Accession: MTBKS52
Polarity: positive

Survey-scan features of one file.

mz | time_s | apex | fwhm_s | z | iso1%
374.228 | 210 | 1.5e1 | 2 | - | -
157.998 | 210 | 1.3e1 | 4 | - | -
114.970 | 211 | 1.8e1 | 7 | - | -
110.018 | 211 | 1.4e1 | 8 | - | -
145.928 | 212 | 1.2e1 | 4 | - | -
143.955 | 212 | 1.1e1 | 5 | - | -
117.091 | 214 | 1.5e1 | 2 | - | -
438.185 | 214 | 6.5e1 | 3 | - | -
113.962 | 215 | 5.5e1 | 4 | - | -
603.125 | 216 | 6.0e1 | 3 | - | -
634.060 | 216 | 5.0e1 | 3 | - | -
338.551 | 217 | 2.4e1 | 3 | 2 | 46
439.182 | 218 | 1.5e1 | 2 | - | -
130.159 | 218 | 1.3e1 | 3 | - | -
141.957 | 219 | 5.9e1 | 5 | - | -
449.105 | 219 | 5.8e1 | 6 | - | -
177.054 | 219 | 5.7e1 | 5 | - | -
444.210 | 221 | 1.5e1 | 3 | - | -
130.969 | 221 | 6.2e1 | 5 | - | -
112.956 | 221 | 1.5e1 | 12 | - | -
145.931 | 222 | 1.9e1 | 8 | - | -
110.018 | 222 | 1.7e1 | 3 | - | -
100.508 | 222 | 1.3e1 | 20 | - | -
143.957 | 222 | 1.2e1 | 4 | - | -
114.972 | 222 | 1.6e1 | 9 | - | -
141.961 | 223 | 5.2e1 | 8 | - | -
773.215 | 223 | 1.9e1 | 3 | - | -
186.960 | 223 | 4.5e1 | 9 | 1 | 16
112.961 | 223 | 2.1e1 | 10 | - | -
111.018 | 224 | 3.9e1 | 22 | - | -
112.013 | 225 | 2.0e1 | 3 | - | -
667.832 | 225 | 1.3e1 | 4 | - | -
171.988 | 226 | 1.5e1 | 11 | - | -
158.001 | 226 | 1.2e1 | 7 | - | -
265.159 | 226 | 4.6e1 | 4 | - | -
141.957 | 226 | 4.5e1 | 5 | - | -
117.936 | 226 | 1.0e1 | 9 | - | -
114.968 | 227 | 2.4e1 | 4 | - | -
579.130 | 228 | 3.4e1 | 3 | - | -
1215.204 | 228 | 3.1e1 | 5 | - | -
614.147 | 228 | 3.0e1 | 7 | - | -
159.963 | 228 | 1.6e1 | 3 | - | -
584.153 | 228 | 5.9e1 | 5 | - | -
681.075 | 228 | 3.6e1 | 4 | - | -
675.079 | 229 | 2.4e1 | 4 | - | -
727.205 | 230 | 3.8e1 | 4 | - | -
100.510 | 230 | 1.7e1 | 8 | - | -
115.964 | 230 | 1.7e1 | 4 | - | -
156.965 | 230 | 1.7e1 | 4 | - | -
110.014 | 231 | 1.7e1 | 6 | - | -
608.109 | 231 | 5.1e1 | 6 | - | -
406.158 | 231 | 4.1e1 | 6 | - | -
1162.289 | 231 | 3.9e1 | 5 | - | -
111.980 | 231 | 2.3e1 | 4 | - | -
339.052 | 231 | 1.6e1 | 6 | - | -
111.020 | 232 | 3.0e1 | 4 | - | -
599.603 | 232 | 2.3e1 | 3 | - | -
618.070 | 233 | 4.5e1 | 2 | - | -
587.139 | 233 | 6.1e1 | 3 | - | -
593.115 | 233 | 1.5e1 | 3 | - | -
328.037 | 234 | 2.7e1 | 3 | - | -
111.987 | 235 | 2.1e1 | 6 | - | -
442.133 | 235 | 1.7e1 | 3 | - | -
1223.318 | 235 | 2.5e1 | 2 | - | -
659.128 | 235 | 1.6e1 | 4 | - | -
1884.375 | 235 | 1.4e1 | 2 | - | -
663.058 | 236 | 2.3e1 | 3 | - | -
754.071 | 236 | 1.4e1 | 3 | - | -
630.143 | 236 | 1.4e1 | 4 | - | -
333.039 | 236 | 3.4e1 | 4 | - | -
610.579 | 236 | 1.4e1 | 4 | - | -
787.205 | 237 | 3.0e1 | 3 | - | -
640.279 | 237 | 2.5e1 | 3 | - | -
758.205 | 237 | 1.8e1 | 4 | - | -
422.161 | 238 | 5.1e1 | 2 | - | -
112.954 | 238 | 1.3e1 | 8 | - | -
291.171 | 239 | 2.5e1 | 2 | - | -
112.016 | 239 | 2.1e1 | 10 | - | -
111.983 | 240 | 2.2e1 | 11 | - | -
141.959 | 240 | 4.9e1 | 18 | - | -
186.955 | 240 | 4.9e1 | 4 | - | -
209.153 | 241 | 2.7e1 | 3 | - | -
610.259 | 242 | 1.1e1 | 4 | - | -
112.017 | 243 | 1.7e1 | 5 | - | -
127.073 | 243 | 1.1e1 | 3 | - | -
169.975 | 243 | 1.8e1 | 10 | - | -
547.140 | 244 | 6.7e1 | 2 | - | -
182.972 | 244 | 2.0e1 | 3 | - | -
568.167 | 244 | 4.3e1 | 4 | - | -
587.133 | 244 | 4.2e1 | 4 | - | -
114.077 | 245 | 1.1e1 | 6 | - | -
436.015 | 245 | 5.5e1 | 4 | - | -
479.023 | 245 | 3.6e1 | 4 | - | -
100.511 | 246 | 1.2e1 | 4 | - | -
612.174 | 246 | 3.7e1 | 5 | - | -
154.996 | 246 | 1.4e1 | 8 | - | -
322.178 | 247 | 2.2e1 | 3 | - | -
329.070 | 247 | 1.2e1 | 3 | - | -
151.041 | 248 | 2.6e1 | 4 | - | -
589.280 | 248 | 1.4e1 | 3 | - | -
331.048 | 249 | 1.6e1 | 3 | - | -
110.018 | 249 | 1.6e1 | 8 | - | -
664.073 | 250 | 5.3e1 | 6 | - | -
330.552 | 250 | 3.9e1 | 4 | - | -
331.551 | 250 | 2.2e1 | 4 | - | -
610.257 | 250 | 1.7e1 | 7 | - | -
117.934 | 250 | 1.1e1 | 10 | - | -
1182.204 | 250 | 4.5e1 | 3 | - | -
159.100 | 252 | 2.8e1 | 4 | - | -
115.966 | 252 | 2.4e1 | 10 | - | -
111.983 | 252 | 2.2e1 | 11 | - | -
143.961 | 252 | 1.1e1 | 6 | - | -
117.936 | 253 | 1.4e1 | 3 | - | -
145.935 | 253 | 1.7e1 | 6 | - | -
112.014 | 254 | 2.0e1 | 6 | - | -
100.508 | 254 | 1.8e1 | 7 | - | -
158.002 | 255 | 1.5e1 | 5 | - | -
171.992 | 256 | 1.2e1 | 4 | - | -
112.955 | 256 | 1.4e1 | 3 | - | -
487.020 | 256 | 1.3e1 | 3 | - | -
1212.291 | 257 | 4.6e1 | 3 | 1 | 47
618.154 | 257 | 4.5e1 | 4 | - | -
646.069 | 257 | 1.7e1 | 3 | - | -
1211.314 | 257 | 4.8e1 | 2 | - | -
945.156 | 257 | 2.9e1 | 3 | - | -
552.308 | 257 | 2.6e1 | 3 | - | -
530.054 | 257 | 1.9e1 | 3 | - | -
738.072 | 257 | 1.6e1 | 4 | - | -
694.080 | 258 | 2.5e1 | 4 | - | -
633.110 | 258 | 2.1e1 | 3 | - | -
279.169 | 259 | 2.1e1 | 3 | - | -
158.000 | 260 | 1.1e1 | 3 | - | -
110.022 | 260 | 2.1e1 | 6 | - | -
186.957 | 261 | 5.0e1 | 5 | - | -
111.984 | 261 | 2.4e1 | 3 | - | -
112.958 | 261 | 1.6e1 | 5 | - | -
741.197 | 262 | 3.8e1 | 3 | 1 | 42
239.125 | 262 | 3.1e1 | 2 | - | -
110.016 | 262 | 1.7e1 | 11 | - | -
114.972 | 262 | 1.6e1 | 6 | - | -
112.963 | 262 | 1.6e1 | 5 | - | -
159.966 | 262 | 1.7e1 | 2 | - | -
536.218 | 262 | 1.3e1 | 4 | - | -
179.070 | 263 | 5.9e1 | 3 | - | -
755.172 | 263 | 3.7e1 | 3 | - | -
197.082 | 263 | 3.2e1 | 2 | - | -
147.042 | 263 | 2.0e1 | 3 | - | -
202.088 | 263 | 1.2e1 | 3 | - | -
624.156 | 265 | 4.7e1 | 3 | - | -
1304.254 | 265 | 4.4e1 | 3 | - | -
559.054 | 265 | 2.9e1 | 4 | - | -
577.150 | 265 | 1.1e1 | 4 | - | -
625.920 | 266 | 1.5e1 | 4 | - | -
209.080 | 267 | 1.3e1 | 4 | - | -
114.968 | 268 | 1.1e1 | 4 | - | -
593.148 | 268 | 1.7e1 | 5 | - | -
737.067 | 269 | 2.4e1 | 4 | - | -
772.200 | 269 | 1.0e1 | 5 | - | -
483.240 | 270 | 5.0e1 | 3 | - | -
771.215 | 270 | 4.7e1 | 5 | - | -
484.230 | 270 | 1.1e1 | 4 | - | -
157.998 | 271 | 1.6e1 | 7 | - | -
596.163 | 271 | 5.1e1 | 8 | - | -
100.510 | 271 | 1.5e1 | 8 | - | -
112.952 | 271 | 1.4e1 | 4 | - | -
139.987 | 271 | 1.2e1 | 5 | - | -
579.165 | 272 | 3.3e1 | 6 | 1 | 34
111.984 | 272 | 2.5e1 | 12 | - | -
143.960 | 272 | 1.1e1 | 5 | - | -
435.112 | 273 | 2.7e1 | 5 | - | -
114.974 | 273 | 1.6e1 | 6 | - | -
159.966 | 274 | 1.8e1 | 7 | - | -
110.016 | 275 | 1.7e1 | 3 | - | -
141.959 | 275 | 5.4e1 | 18 | - | -
788.195 | 275 | 3.5e1 | 4 | - | -
145.929 | 276 | 2.1e1 | 5 | - | -
115.962 | 276 | 2.0e1 | 4 | - | -
611.160 | 276 | 1.2e1 | 4 | - | -
171.992 | 277 | 1.7e1 | 6 | - | -
100.508 | 277 | 1.6e1 | 7 | - | -
143.955 | 277 | 1.8e1 | 4 | - | -
114.970 | 277 | 1.3e1 | 4 | - | -
111.519 | 277 | 1.2e1 | 3 | - | -
223.127 | 277 | 1.2e1 | 3 | - | -
186.959 | 278 | 5.5e1 | 8 | - | -
112.957 | 278 | 1.4e1 | 3 | - | -
241.881 | 278 | 1.1e1 | 7 | - | -
163.133 | 278 | 3.2e1 | 3 | - | -
340.079 | 279 | 3.5e1 | 3 | - | -
115.967 | 279 | 2.3e1 | 7 | - | -
594.142 | 280 | 2.5e1 | 4 | - | -
289.982 | 281 | 3.2e1 | 5 | - | -
595.164 | 281 | 4.3e1 | 14 | - | -
332.021 | 281 | 1.6e1 | 3 | - | -
584.217 | 283 | 1.2e1 | 4 | - | -
111.981 | 283 | 2.3e1 | 9 | - | -
110.019 | 283 | 1.7e1 | 10 | - | -
450.115 | 284 | 5.9e1 | 4 | - | -
115.965 | 284 | 2.5e1 | 10 | - | -
112.959 | 284 | 1.8e1 | 7 | - | -
145.926 | 285 | 1.4e1 | 5 | - | -
831.236 | 285 | 1.0e1 | 4 | - | -
316.042 | 285 | 1.1e1 | 4 | - | -
344.251 | 286 | 1.8e1 | 4 | - | -
479.113 | 286 | 5.2e1 | 4 | - | -
577.155 | 286 | 2.6e1 | 7 | - | -
159.969 | 286 | 1.9e1 | 4 | - | -
156.966 | 286 | 1.2e1 | 5 | - | -
112.015 | 287 | 2.5e1 | 15 | - | -
139.990 | 287 | 1.6e1 | 9 | - | -
141.960 | 288 | 5.0e1 | 5 | - | -
143.958 | 288 | 1.0e1 | 8 | - | -
145.931 | 289 | 1.9e1 | 4 | - | -
154.989 | 289 | 1.4e1 | 3 | - | -
114.973 | 290 | 1.2e1 | 5 | - | -
375.001 | 290 | 6.7e1 | 3 | - | -
165.053 | 290 | 2.2e1 | 3 | - | -
854.125 | 291 | 6.7e1 | 3 | - | -
678.081 | 291 | 3.6e1 | 5 | - | -
428.070 | 291 | 2.4e1 | 4 | - | -
334.993 | 291 | 1.2e1 | 3 | - | -
177.055 | 292 | 5.5e1 | 5 | - | -
141.957 | 292 | 5.2e1 | 3 | - | -
798.674 | 292 | 2.5e1 | 4 | - | -
211.133 | 292 | 1.6e1 | 4 | - | -
795.143 | 292 | 5.4e1 | 5 | - | -
797.662 | 292 | 4.2e1 | 5 | 2 | 114
648.081 | 292 | 3.3e1 | 5 | - | -
1596.335 | 292 | 2.7e1 | 3 | - | -
824.621 | 292 | 1.7e1 | 5 | - | -
746.167 | 292 | 1.3e1 | 4 | - | -
834.199 | 292 | 1.3e1 | 4 | - | -
775.213 | 293 | 5.3e1 | 4 | - | -
413.068 | 293 | 4.8e1 | 3 | - | -
649.090 | 293 | 3.4e1 | 3 | - | -
809.147 | 293 | 2.7e1 | 5 | - | -
414.072 | 293 | 2.5e1 | 5 | - | -
413.578 | 293 | 1.7e1 | 4 | - | -
648.067 | 293 | 4.8e1 | 4 | - | -
184.985 | 294 | 1.3e1 | 5 | - | -
625.170 | 294 | 2.5e1 | 4 | - | -
112.962 | 294 | 1.5e1 | 2 | - | -
509.129 | 295 | 3.2e1 | 4 | - | -
677.165 | 295 | 1.4e1 | 3 | - | -
851.272 | 295 | 1.4e1 | 3 | - | -
129.948 | 295 | 1.0e1 | 6 | - | -
110.015 | 296 | 1.6e1 | 4 | - | -
182.979 | 296 | 2.0e1 | 9 | - | -
171.992 | 296 | 1.7e1 | 11 | - | -
355.117 | 298 | 2.8e1 | 4 | - | -
111.984 | 298 | 2.5e1 | 9 | - | -
595.169 | 298 | 2.1e1 | 4 | - | -
114.971 | 298 | 1.8e1 | 8 | - | -
495.137 | 298 | 1.4e1 | 4 | - | -
182.188 | 298 | 5.3e1 | 2 | - | -
149.951 | 298 | 1.1e1 | 4 | - | -
169.979 | 299 | 2.0e1 | 11 | - | -
700.174 | 299 | 2.0e1 | 3 | - | -
186.956 | 300 | 5.2e1 | 25 | - | -
595.156 | 300 | 2.9e1 | 7 | - | -
739.107 | 302 | 1.1e1 | 4 | - | -
100.507 | 302 | 1.9e1 | 14 | - | -
655.187 | 303 | 4.2e1 | 3 | - | -
801.228 | 303 | 1.6e1 | 2 | - | -
110.018 | 304 | 1.9e1 | 9 | - | -
115.965 | 305 | 2.7e1 | 12 | - | -
112.959 | 305 | 1.5e1 | 6 | - | -
169.975 | 306 | 2.1e1 | 9 | - | -
112.954 | 307 | 2.0e1 | 5 | - | -
143.962 | 307 | 1.5e1 | 8 | - | -
595.172 | 308 | 3.0e1 | 4 | - | -
317.038 | 308 | 2.6e1 | 3 | - | -
141.960 | 308 | 6.0e1 | 41 | - | -
802.205 | 309 | 3.8e1 | 3 | - | -
139.987 | 309 | 1.5e1 | 3 | - | -
112.017 | 311 | 3.0e1 | 10 | - | -
141.956 | 312 | 4.3e1 | 6 | - | -
209.156 | 314 | 4.5e1 | 3 | - | -
191.142 | 314 | 2.1e1 | 3 | - | -
105.033 | 314 | 2.4e1 | 3 | - | -
123.041 | 314 | 1.3e1 | 3 | - | -
861.216 | 315 | 2.4e1 | 5 | - | -
550.241 | 315 | 1.3e1 | 4 | - | -
111.982 | 316 | 3.0e1 | 16 | - | -
112.959 | 316 | 1.8e1 | 2 | - | -
169.970 | 316 | 1.8e1 | 9 | - | -
154.986 | 317 | 2.1e1 | 3 | - | -
1040.183 | 318 | 3.7e1 | 3 | - | -
1530.277 | 318 | 3.3e1 | 2 | - | -
1007.224 | 318 | 2.0e1 | 3 | - | -
117.935 | 318 | 1.4e1 | 5 | - | -
525.120 | 318 | 3.4e1 | 4 | - | -
522.247 | 318 | 2.2e1 | 4 | - | -
830.174 | 319 | 1.6e1 | 4 | - | -
145.926 | 319 | 2.2e1 | 11 | - | -
507.118 | 319 | 1.9e1 | 3 | - | -
829.180 | 320 | 4.5e1 | 6 | - | -
169.977 | 320 | 2.2e1 | 7 | - | -
114.969 | 320 | 1.6e1 | 5 | - | -
143.958 | 320 | 1.5e1 | 5 | - | -
133.104 | 321 | 2.5e1 | 3 | - | -
112.015 | 323 | 3.1e1 | 18 | - | -
184.977 | 323 | 1.8e1 | 4 | - | -
115.967 | 324 | 1.8e1 | 9 | - | -
110.019 | 324 | 2.3e1 | 10 | - | -
115.963 | 326 | 1.9e1 | 10 | - | -
117.934 | 326 | 1.3e1 | 3 | - | -
114.976 | 327 | 1.7e1 | 3 | - | -
149.021 | 327 | 1.2e1 | 5 | - | -
719.212 | 328 | 4.8e1 | 3 | - | -
159.966 | 328 | 1.6e1 | 6 | - | -
111.981 | 328 | 3.2e1 | 9 | - | -
112.961 | 328 | 2.1e1 | 5 | - | -
744.211 | 330 | 4.1e1 | 2 | - | -
257.130 | 330 | 1.1e1 | 3 | - | -
515.117 | 330 | 1.4e1 | 4 | - | -
158.000 | 331 | 1.3e1 | 4 | - | -
112.012 | 331 | 2.8e1 | 6 | - | -
745.209 | 332 | 3.2e1 | 6 | - | -
711.184 | 332 | 2.6e1 | 6 | - | -
126.972 | 332 | 1.1e1 | 3 | - | -
835.257 | 333 | 2.4e1 | 4 | - | -
666.209 | 334 | 2.9e1 | 4 | - | -
595.290 | 334 | 2.8e1 | 3 | - | -
139.989 | 334 | 1.5e1 | 3 | - | -
112.959 | 335 | 1.8e1 | 6 | - | -
110.017 | 336 | 2.2e1 | 15 | - | -
145.928 | 336 | 1.6e1 | 4 | - | -
493.136 | 337 | 3.1e1 | 3 | - | -
497.202 | 337 | 1.1e1 | 4 | - | -
169.978 | 338 | 1.8e1 | 5 | - | -
114.974 | 338 | 1.7e1 | 5 | - | -
563.289 | 339 | 1.3e1 | 4 | - | -
159.966 | 339 | 2.4e1 | 6 | - | -
100.508 | 340 | 2.0e1 | 7 | - | -
114.970 | 340 | 1.7e1 | 7 | - | -
493.136 | 341 | 1.5e1 | 7 | - | -
117.938 | 341 | 1.3e1 | 6 | - | -
145.930 | 342 | 2.1e1 | 11 | - | -
117.962 | 343 | 1.1e1 | 4 | - | -
186.958 | 344 | 6.1e1 | 17 | - | -
149.957 | 344 | 1.3e1 | 2 | - | -
171.994 | 345 | 2.4e1 | 17 | - | -
159.965 | 345 | 2.1e1 | 4 | - | -
229.127 | 345 | 1.1e1 | 5 | - | -
331.074 | 347 | 2.8e1 | 4 | 1 | 18
156.970 | 348 | 1.7e1 | 7 | - | -
579.133 | 348 | 5.8e1 | 3 | - | -
156.964 | 349 | 1.6e1 | 6 | - | -
110.017 | 349 | 1.8e1 | 6 | - | -
143.963 | 350 | 1.1e1 | 6 | - | -
100.505 | 350 | 2.0e1 | 7 | - | -
141.960 | 352 | 6.0e1 | 19 | - | -
137.993 | 352 | 1.1e1 | 9 | - | -
112.014 | 352 | 3.3e1 | 7 | - | -
169.981 | 352 | 2.6e1 | 8 | - | -
112.018 | 353 | 3.8e1 | 23 | - | -
139.036 | 354 | 2.8e1 | 5 | - | -
121.029 | 354 | 1.6e1 | 3 | - | -
114.970 | 355 | 1.8e1 | 5 | - | -
157.998 | 356 | 1.5e1 | 5 | - | -
111.982 | 356 | 2.8e1 | 3 | - | -
110.019 | 356 | 2.5e1 | 13 | - | -
358.141 | 356 | 1.8e1 | 3 | - | -
303.883 | 356 | 1.2e1 | 4 | - | -
140.987 | 356 | 1.1e1 | 4 | - | -
145.933 | 357 | 2.0e1 | 2 | - | -
1461.232 | 357 | 2.1e1 | 4 | - | -
159.966 | 359 | 1.9e1 | 6 | - | -
156.966 | 359 | 1.5e1 | 6 | - | -
186.956 | 359 | 5.8e1 | 6 | - | -
154.988 | 360 | 1.8e1 | 8 | - | -
169.974 | 361 | 2.4e1 | 3 | - | -
100.509 | 361 | 2.1e1 | 25 | - | -
141.959 | 361 | 6.2e1 | 9 | - | -
890.559 | 362 | 1.0e1 | 5 | - | -
699.195 | 363 | 5.5e1 | 3 | - | -
156.962 | 363 | 1.9e1 | 3 | - | -
117.931 | 363 | 1.1e1 | 5 | - | -
775.209 | 363 | 2.7e1 | 3 | - | -
114.970 | 363 | 1.9e1 | 7 | - | -
115.966 | 364 | 2.7e1 | 13 | - | -
111.517 | 364 | 1.2e1 | 6 | - | -
659.190 | 365 | 4.5e1 | 6 | - | -
159.966 | 366 | 1.4e1 | 4 | - | -
154.993 | 367 | 2.5e1 | 15 | - | -
143.956 | 367 | 1.9e1 | 19 | - | -
689.205 | 368 | 6.3e1 | 5 | 1 | 39
149.955 | 368 | 1.3e1 | 7 | - | -
141.962 | 369 | 6.2e1 | 6 | - | -
186.959 | 369 | 6.1e1 | 14 | - | -
115.965 | 369 | 2.3e1 | 8 | - | -
145.931 | 371 | 2.0e1 | 5 | - | -
258.881 | 371 | 1.7e1 | 6 | - | -
139.985 | 371 | 1.6e1 | 5 | - | -
111.983 | 372 | 3.7e1 | 21 | - | -
169.974 | 373 | 2.3e1 | 7 | - | -
171.994 | 373 | 1.9e1 | 5 | - | -
126.953 | 375 | 1.1e1 | 5 | - | -
115.968 | 375 | 2.6e1 | 3 | - | -
